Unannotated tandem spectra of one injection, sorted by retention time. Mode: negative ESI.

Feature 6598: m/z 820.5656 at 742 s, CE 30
m/z | norm. int.
760.6061 | 100
279.2330 | 42
168.0431 | 38
277.2174 | 19
281.2486 | 16
283.2654 | 12
78.9589 | 8
282.2521 | 6
269.2498 | 5
169.0465 | 5
759.6020 | 4
122.9851 | 3
770.5698 | 3
270.2532 | 3
752.5601 | 3

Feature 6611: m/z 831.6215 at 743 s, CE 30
m/z | norm. int.
279.2331 | 100
280.2365 | 65
283.2644 | 34
771.5991 | 23
284.2678 | 22
281.2487 | 18
168.0431 | 15
282.2521 | 13
509.3448 | 5
508.3411 | 3
224.0695 | 2

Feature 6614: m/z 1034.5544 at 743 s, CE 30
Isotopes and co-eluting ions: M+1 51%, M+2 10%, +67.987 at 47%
m/z | norm. int.
112.9856 | 100
180.9730 | 12
407.8200 | 10
529.0949 | 6
407.8496 | 6
228.1563 | 6
151.1617 | 5
176.9180 | 5
141.0659 | 5

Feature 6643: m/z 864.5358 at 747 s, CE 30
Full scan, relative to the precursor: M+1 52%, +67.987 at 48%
m/z | norm. int.
281.2488 | 100
728.5609 | 39
279.2332 | 32
464.3159 | 8
91.1210 | 3
748.6531 | 3
112.9857 | 3
94.8601 | 3
102.9878 | 3
504.7632 | 3
573.9182 | 3
88.9963 | 3
406.7261 | 3
168.9893 | 2
156.0438 | 2

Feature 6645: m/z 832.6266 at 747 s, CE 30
m/z | norm. int.
280.2365 | 100
279.2330 | 95
772.6068 | 78
168.0430 | 38
284.2679 | 34
283.2654 | 34
281.2390 | 29
282.2519 | 22
281.2504 | 11
285.2703 | 10
78.9587 | 6
510.3477 | 5
606.5828 | 5
169.0464 | 4
509.3448 | 3
771.6102 | 3
809.8574 | 2
508.3399 | 2
786.6489 | 2
360.9189 | 2
182.0729 | 2

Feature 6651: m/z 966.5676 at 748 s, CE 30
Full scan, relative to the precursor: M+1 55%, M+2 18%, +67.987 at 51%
m/z | norm. int.
112.9855 | 100
848.2485 | 4
479.8983 | 4
680.1860 | 3
271.8898 | 3

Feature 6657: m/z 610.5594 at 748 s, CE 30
m/z | norm. int.
564.5361 | 100
364.3587 | 39
534.5250 | 15
338.3430 | 12
207.1754 | 10
181.1595 | 9
339.3269 | 8
532.5099 | 8
380.3536 | 7
321.3159 | 6
516.5153 | 4

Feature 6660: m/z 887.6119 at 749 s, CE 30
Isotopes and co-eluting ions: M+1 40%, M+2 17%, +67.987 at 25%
m/z | norm. int.
112.9855 | 100
759.6049 | 22
611.3126 | 9
542.5488 | 9
368.1613 | 9
214.9234 | 9
505.1030 | 8
168.1986 | 8
77.9063 | 8

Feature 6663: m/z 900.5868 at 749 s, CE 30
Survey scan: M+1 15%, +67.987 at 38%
m/z | norm. int.
112.9854 | 100
148.8344 | 48
148.8246 | 22
148.8436 | 20
148.8530 | 20
148.8162 | 17
148.8063 | 12
279.2339 | 12
750.1465 | 11
399.9742 | 10
148.8614 | 10
644.9276 | 9
287.6838 | 9

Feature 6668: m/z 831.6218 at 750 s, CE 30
m/z | norm. int.
279.2331 | 100
280.2365 | 64
283.2644 | 36
771.6021 | 28
284.2678 | 23
281.2488 | 20
168.0431 | 16
282.2522 | 13
508.3413 | 4
509.3446 | 3
78.9589 | 3
224.0697 | 3

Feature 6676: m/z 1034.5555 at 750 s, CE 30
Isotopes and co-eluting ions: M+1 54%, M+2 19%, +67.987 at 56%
m/z | norm. int.
112.9856 | 100
407.1936 | 12
119.1355 | 10
945.7263 | 9
574.7650 | 9
271.0768 | 8
88.1189 | 7

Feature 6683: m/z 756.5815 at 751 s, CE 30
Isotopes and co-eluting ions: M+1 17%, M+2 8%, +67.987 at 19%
m/z | norm. int.
280.2365 | 100
279.2331 | 97
281.2373 | 35
493.3498 | 10
494.3526 | 7
756.5834 | 6
492.3464 | 4
475.3388 | 4
476.3415 | 3
140.0116 | 2

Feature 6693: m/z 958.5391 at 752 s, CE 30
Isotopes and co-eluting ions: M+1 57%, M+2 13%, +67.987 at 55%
m/z | norm. int.
279.2330 | 100
754.5758 | 30
112.9855 | 10
492.3456 | 9
140.0112 | 2
406.9001 | 2
333.0132 | 2
386.1719 | 2
237.9973 | 2

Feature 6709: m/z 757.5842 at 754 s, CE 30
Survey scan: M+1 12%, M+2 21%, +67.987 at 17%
m/z | norm. int.
279.2330 | 100
280.2364 | 80
281.2375 | 10
495.3650 | 9
757.5940 | 7
494.3604 | 6
476.3489 | 3
282.2411 | 3
477.3534 | 3
140.0115 | 2

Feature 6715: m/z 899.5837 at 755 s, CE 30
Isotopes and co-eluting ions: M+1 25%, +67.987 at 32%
m/z | norm. int.
112.9855 | 100
538.0515 | 5
824.2518 | 4
89.8877 | 4
248.9360 | 4
271.2516 | 4

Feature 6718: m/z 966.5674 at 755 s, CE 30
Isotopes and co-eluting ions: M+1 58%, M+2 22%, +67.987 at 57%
m/z | norm. int.
112.9855 | 100
507.0537 | 5
938.1636 | 5
275.9441 | 5
607.5654 | 4
75.9590 | 4
573.4689 | 4
921.0230 | 4
157.9040 | 4
179.0194 | 4

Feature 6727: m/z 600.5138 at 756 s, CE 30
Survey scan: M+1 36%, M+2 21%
m/z | norm. int.
148.8364 | 100
148.8263 | 75
148.8457 | 69
148.8549 | 52
148.8178 | 50
501.7746 | 28
344.2675 | 27
370.2799 | 26
148.8085 | 21

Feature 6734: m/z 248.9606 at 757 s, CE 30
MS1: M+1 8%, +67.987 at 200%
m/z | norm. int.
112.9854 | 100
173.4867 | 21
101.3783 | 3
85.5565 | 3
166.5282 | 2
180.9990 | 2
197.0753 | 2
119.3173 | 2
85.4100 | 2

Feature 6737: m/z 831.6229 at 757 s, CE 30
m/z | norm. int.
279.2331 | 100
280.2365 | 63
283.2644 | 34
281.2487 | 20
284.2678 | 20
771.5967 | 19
282.2522 | 12
168.0431 | 12
509.3452 | 4
508.3404 | 3
224.0691 | 3

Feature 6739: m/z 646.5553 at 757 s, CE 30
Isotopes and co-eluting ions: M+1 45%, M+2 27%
m/z | norm. int.
610.5782 | 100
409.8393 | 21
263.9400 | 19
150.1769 | 18
267.2231 | 17
163.0727 | 15
102.0214 | 15

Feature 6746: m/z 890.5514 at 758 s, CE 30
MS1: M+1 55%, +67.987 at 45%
m/z | norm. int.
279.2330 | 100
754.5760 | 25
492.3455 | 12
112.9853 | 4
474.3363 | 4
102.9564 | 2

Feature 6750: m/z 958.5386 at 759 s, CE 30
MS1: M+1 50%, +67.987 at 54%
m/z | norm. int.
279.2332 | 100
754.5767 | 34
112.9853 | 12
492.3468 | 12
102.9565 | 4
195.0856 | 4
644.8243 | 4
286.8760 | 3
119.1462 | 3
144.8419 | 3
134.9363 | 3

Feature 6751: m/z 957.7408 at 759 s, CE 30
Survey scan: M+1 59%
m/z | norm. int.
112.9852 | 100
102.9566 | 81
304.3353 | 50
266.7488 | 42
154.8692 | 40
462.0991 | 39
385.9879 | 39
343.3491 | 38
223.8803 | 37
82.9770 | 36
264.1449 | 36
267.8426 | 35
203.1619 | 34
202.0797 | 33

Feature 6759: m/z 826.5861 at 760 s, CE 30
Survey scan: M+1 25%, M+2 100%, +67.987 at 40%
m/z | norm. int.
279.2330 | 100
280.2363 | 48
281.2371 | 18
148.8296 | 13
148.8396 | 9
148.8482 | 8
148.8207 | 8
496.3674 | 6
758.6021 | 6
495.3640 | 5
148.8120 | 4
148.8661 | 4
791.7560 | 4
511.6048 | 3
182.0017 | 3
148.8568 | 3
428.8359 | 3
140.8945 | 3
380.8661 | 3
215.8191 | 3

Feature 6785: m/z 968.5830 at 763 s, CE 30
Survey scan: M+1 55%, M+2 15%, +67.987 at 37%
m/z | norm. int.
112.9855 | 100
281.2492 | 3
180.9724 | 3
514.6091 | 3
490.6751 | 3
617.8630 | 2
394.0790 | 2

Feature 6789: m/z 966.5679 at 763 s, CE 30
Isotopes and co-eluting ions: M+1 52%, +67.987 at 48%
m/z | norm. int.
112.9855 | 100
407.4977 | 8
363.0179 | 7
256.7566 | 7
407.4651 | 7
792.1694 | 6
291.0104 | 6
307.9436 | 6
369.7790 | 6
245.7417 | 6
181.0249 | 6
311.7991 | 6
112.1191 | 6
178.9745 | 5

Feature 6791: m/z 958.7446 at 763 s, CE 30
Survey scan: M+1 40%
m/z | norm. int.
279.2330 | 100
102.9567 | 39
754.5759 | 36
148.8345 | 21
112.9852 | 20
148.8158 | 14
148.8249 | 14
148.8439 | 13
492.3463 | 12
148.8522 | 7
148.8610 | 6
148.8073 | 6
104.9537 | 6
588.9522 | 5
331.9705 | 5
588.8469 | 5
409.0159 | 5
89.9042 | 4
302.7821 | 4

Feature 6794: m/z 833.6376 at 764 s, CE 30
m/z | norm. int.
281.2488 | 100
282.2522 | 67
283.2644 | 47
284.2678 | 31
773.6147 | 22
168.0431 | 13
509.3445 | 4
508.3406 | 3
224.0697 | 2

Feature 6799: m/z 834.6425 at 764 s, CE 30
m/z | norm. int.
281.2488 | 100
282.2521 | 96
774.6229 | 52
284.2678 | 51
283.2645 | 33
168.0432 | 21
283.2543 | 17
285.2706 | 17
78.9588 | 6
509.3454 | 4
224.0694 | 3
279.2338 | 3
169.0465 | 2

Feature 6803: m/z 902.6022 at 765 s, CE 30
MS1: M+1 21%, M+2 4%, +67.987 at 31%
m/z | norm. int.
112.9855 | 100
774.6221 | 10
542.0680 | 9
263.9493 | 8
356.8837 | 8
698.9838 | 8
406.8802 | 8
103.9272 | 8
205.0201 | 7
111.8508 | 6

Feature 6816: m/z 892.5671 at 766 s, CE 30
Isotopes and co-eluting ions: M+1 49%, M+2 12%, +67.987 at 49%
m/z | norm. int.
279.2331 | 100
756.5899 | 32
494.3624 | 10
104.9535 | 6
112.9852 | 4
476.3529 | 3
280.2366 | 3
153.9470 | 3
526.0945 | 3
146.9989 | 3
203.8435 | 3

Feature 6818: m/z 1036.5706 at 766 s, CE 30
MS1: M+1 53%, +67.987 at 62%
m/z | norm. int.
112.9855 | 100
180.9732 | 9
406.7585 | 4
965.0858 | 4
404.8220 | 4
894.8562 | 4
104.0678 | 4

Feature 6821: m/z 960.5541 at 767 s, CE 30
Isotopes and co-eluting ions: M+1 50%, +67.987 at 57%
m/z | norm. int.
279.2329 | 100
756.5916 | 52
112.9856 | 19
104.9539 | 14
102.9567 | 11
597.1263 | 9
334.7236 | 8
179.1778 | 8
270.2874 | 7
112.0383 | 7
114.0200 | 7

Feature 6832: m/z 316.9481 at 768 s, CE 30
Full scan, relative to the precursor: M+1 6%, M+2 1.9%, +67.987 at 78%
m/z | norm. int.
112.9855 | 100

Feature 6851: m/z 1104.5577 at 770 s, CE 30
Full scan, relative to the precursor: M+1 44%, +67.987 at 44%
m/z | norm. int.
112.9855 | 100
248.9607 | 15
180.9728 | 12
679.0817 | 7
454.2393 | 6
171.8370 | 6
956.3686 | 6
92.1103 | 6
142.0153 | 5

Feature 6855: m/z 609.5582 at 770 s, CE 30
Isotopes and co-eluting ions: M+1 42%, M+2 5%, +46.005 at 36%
m/z | norm. int.
148.8349 | 100
148.8255 | 61
148.8437 | 61
148.8174 | 45
148.8519 | 45
148.8085 | 36
563.5536 | 26
248.9626 | 24
100.1144 | 24
585.6755 | 24
501.9711 | 23
148.8596 | 23
145.1738 | 19

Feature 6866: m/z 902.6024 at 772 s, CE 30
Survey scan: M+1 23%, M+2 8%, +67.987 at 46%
m/z | norm. int.
112.9855 | 100
406.8290 | 11
872.4568 | 10
113.9888 | 9
245.8893 | 9
476.1125 | 8
180.0655 | 8
603.1533 | 8
111.9119 | 8

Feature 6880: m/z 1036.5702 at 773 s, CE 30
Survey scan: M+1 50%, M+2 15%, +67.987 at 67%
m/z | norm. int.
112.9855 | 100
180.9729 | 9
407.0761 | 5
346.8294 | 5
863.5165 | 4
1011.7223 | 4
254.7207 | 4
842.1159 | 4
256.8095 | 4
521.5725 | 4
512.8328 | 4
407.1076 | 4
479.1494 | 4
835.0797 | 4
367.3855 | 4
162.9543 | 4

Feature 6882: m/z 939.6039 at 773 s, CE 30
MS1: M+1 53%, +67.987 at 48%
m/z | norm. int.
112.9854 | 100
743.6111 | 24
406.6804 | 6
406.7687 | 6
406.8280 | 6
804.9539 | 6
755.3382 | 5
289.2312 | 5
146.1065 | 5
594.0276 | 5
453.7643 | 5
245.1532 | 5
406.8007 | 5
100.8532 | 5
80.0999 | 4
308.7977 | 4
162.0305 | 4
304.7654 | 4

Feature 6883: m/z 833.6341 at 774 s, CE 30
m/z | norm. int.
281.2487 | 100
282.2520 | 66
283.2643 | 42
284.2677 | 26
773.6077 | 16
168.0431 | 10
509.3450 | 5
508.3409 | 3
224.0693 | 2

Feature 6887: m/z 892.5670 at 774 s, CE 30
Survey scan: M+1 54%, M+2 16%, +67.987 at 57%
m/z | norm. int.
279.2333 | 100
281.2485 | 90
756.5903 | 52
148.8337 | 34
148.8422 | 17
148.8506 | 17
148.8249 | 14
148.8166 | 13
492.3487 | 10
148.8083 | 10
104.9537 | 9
494.3628 | 9
112.9851 | 8
148.8579 | 8
125.1021 | 8
173.9905 | 8
99.9478 | 8
170.0461 | 8
780.8177 | 8
171.0577 | 7
148.8746 | 7
753.0048 | 7

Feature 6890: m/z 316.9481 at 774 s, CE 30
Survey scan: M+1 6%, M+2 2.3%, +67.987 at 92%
m/z | norm. int.
112.9854 | 100

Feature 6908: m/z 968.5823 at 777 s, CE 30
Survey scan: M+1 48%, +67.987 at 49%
m/z | norm. int.
112.9855 | 100
180.9733 | 5
938.8098 | 5
297.1599 | 4
209.1290 | 4
531.0080 | 4
407.0469 | 3
161.1185 | 3

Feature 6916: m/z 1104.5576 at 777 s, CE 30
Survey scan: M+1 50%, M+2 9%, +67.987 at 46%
m/z | norm. int.
112.9855 | 100
180.9731 | 17
476.6754 | 12
393.9515 | 11
753.4833 | 11
208.2093 | 10
84.9806 | 10
132.8999 | 10

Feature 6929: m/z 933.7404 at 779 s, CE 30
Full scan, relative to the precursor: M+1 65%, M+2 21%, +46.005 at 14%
m/z | norm. int.
406.9004 | 100
303.9697 | 96
406.8731 | 84
379.8427 | 78
220.7536 | 76
218.9994 | 70
405.9221 | 69
168.7926 | 68
141.8462 | 64
126.9570 | 60
118.1570 | 58

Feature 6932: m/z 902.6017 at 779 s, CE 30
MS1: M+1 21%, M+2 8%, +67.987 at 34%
m/z | norm. int.
112.9854 | 100
815.8234 | 22
766.8327 | 21
200.0796 | 20
358.1763 | 19
613.0344 | 19
236.1880 | 18
707.7952 | 18
144.0407 | 16

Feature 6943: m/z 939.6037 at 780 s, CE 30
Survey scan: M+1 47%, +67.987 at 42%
m/z | norm. int.
112.9855 | 100
743.6078 | 29
158.2054 | 7
527.6567 | 7
345.9498 | 6
597.0626 | 6
614.8215 | 6
680.1503 | 6
586.2697 | 6
505.0743 | 5
207.1732 | 5

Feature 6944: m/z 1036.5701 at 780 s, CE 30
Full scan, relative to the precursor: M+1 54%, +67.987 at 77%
m/z | norm. int.
112.9856 | 100
180.9725 | 10
406.6671 | 10
766.2986 | 10
799.4728 | 9
1011.2308 | 9
302.1360 | 9
114.0948 | 8

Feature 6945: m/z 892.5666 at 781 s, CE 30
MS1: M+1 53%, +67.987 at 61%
m/z | norm. int.
281.2489 | 100
279.2331 | 98
756.5932 | 55
104.9537 | 18
280.2369 | 12
630.3514 | 12
494.3602 | 11
266.2771 | 11
581.1410 | 10
84.1118 | 10
271.0220 | 10
347.3907 | 9
102.0896 | 9
80.0606 | 9
95.8960 | 9
80.0832 | 9
154.0078 | 9

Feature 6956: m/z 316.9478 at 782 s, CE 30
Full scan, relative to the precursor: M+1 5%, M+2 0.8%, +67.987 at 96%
m/z | norm. int.
112.9855 | 100

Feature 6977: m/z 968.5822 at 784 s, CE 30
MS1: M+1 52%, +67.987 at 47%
m/z | norm. int.
112.9855 | 100
406.7847 | 7
649.1756 | 6
291.6838 | 6
778.1385 | 5
347.1685 | 5
135.9774 | 5
580.5132 | 5
412.6945 | 5
539.2714 | 5
287.2387 | 5

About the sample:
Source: Helicoverpa armigera
Acquired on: Thermo Fusion Tribrid Orbitrap
Treatment: artificial diet (control)
Time: mid response (12-24 h)
Material: whole larvae
Medium: artificial diet
Method: negative mode
Sample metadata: sample source: Mid
Title: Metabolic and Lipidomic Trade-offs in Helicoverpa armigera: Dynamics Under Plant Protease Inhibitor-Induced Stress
